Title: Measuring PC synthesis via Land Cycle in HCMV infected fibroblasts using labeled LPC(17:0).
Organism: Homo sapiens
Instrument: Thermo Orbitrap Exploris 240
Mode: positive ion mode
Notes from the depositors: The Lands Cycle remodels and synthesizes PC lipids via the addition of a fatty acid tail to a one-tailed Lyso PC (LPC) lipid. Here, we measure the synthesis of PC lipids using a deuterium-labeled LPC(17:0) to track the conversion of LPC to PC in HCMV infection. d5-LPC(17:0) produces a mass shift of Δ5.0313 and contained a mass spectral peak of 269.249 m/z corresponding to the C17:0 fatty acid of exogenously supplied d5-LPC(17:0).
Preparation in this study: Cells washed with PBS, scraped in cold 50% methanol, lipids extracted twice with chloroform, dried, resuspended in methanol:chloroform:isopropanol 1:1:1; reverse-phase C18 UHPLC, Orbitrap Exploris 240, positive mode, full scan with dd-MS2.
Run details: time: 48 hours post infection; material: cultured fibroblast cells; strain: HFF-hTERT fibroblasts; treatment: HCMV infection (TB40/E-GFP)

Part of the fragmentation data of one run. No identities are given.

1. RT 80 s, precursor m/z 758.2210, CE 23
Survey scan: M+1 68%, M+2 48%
strong (>30%): 281.051 299.061 355.070 359.029 415.037 429.088 503.107
medium (5-30%): 80.948 149.045 167.056 221.084 223.226 225.043 228.967 239.096 295.103 341.018 758.220

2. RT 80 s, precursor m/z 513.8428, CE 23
strong (>30%): 60.318 60.635 73.231 86.165 93.616 101.825 102.608 109.222 111.752 125.061 228.964

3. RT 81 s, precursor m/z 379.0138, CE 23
strong (>30%): 75.042 83.873 120.020 151.892 163.994 164.920 164.980 177.084 218.151 226.218 228.970

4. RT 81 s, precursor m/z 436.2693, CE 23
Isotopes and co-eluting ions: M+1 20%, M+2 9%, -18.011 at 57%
strong (>30%): 88.978 115.002 134.055 157.885 185.054 223.831 228.959 259.196 288.149 317.252

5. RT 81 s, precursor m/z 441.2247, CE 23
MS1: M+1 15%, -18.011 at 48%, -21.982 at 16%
strong (>30%): 441.224
weak (<5%): 84.055 86.121 227.183 286.262

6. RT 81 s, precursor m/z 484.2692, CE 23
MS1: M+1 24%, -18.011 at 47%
strong (>30%): 228.969 484.276
medium (5-30%): 56.041 131.061 264.896

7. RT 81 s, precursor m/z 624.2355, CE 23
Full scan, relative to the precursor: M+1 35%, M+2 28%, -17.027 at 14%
strong (>30%): 127.015 200.997 228.963 229.180 266.046 342.224 517.611

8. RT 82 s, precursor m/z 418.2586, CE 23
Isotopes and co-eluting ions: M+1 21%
strong (>30%): 53.910 86.059 188.916 228.970 328.846

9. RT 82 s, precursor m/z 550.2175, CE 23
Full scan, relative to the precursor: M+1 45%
strong (>30%): 65.040 93.960 160.984 200.158 228.970 268.287 311.693 386.066 412.774

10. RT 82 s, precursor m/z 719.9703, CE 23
strong (>30%): 284.557 312.436 358.584 584.586 648.489 710.189

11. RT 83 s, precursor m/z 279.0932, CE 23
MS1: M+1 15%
strong (>30%): 279.093
medium (5-30%): 80.948 204.958 210.021 228.962
weak (<5%): 222.913

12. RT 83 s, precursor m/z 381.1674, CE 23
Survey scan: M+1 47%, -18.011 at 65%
strong (>30%): 381.167
medium (5-30%): 228.963
weak (<5%): 76.991 81.115 96.133 240.858 242.861
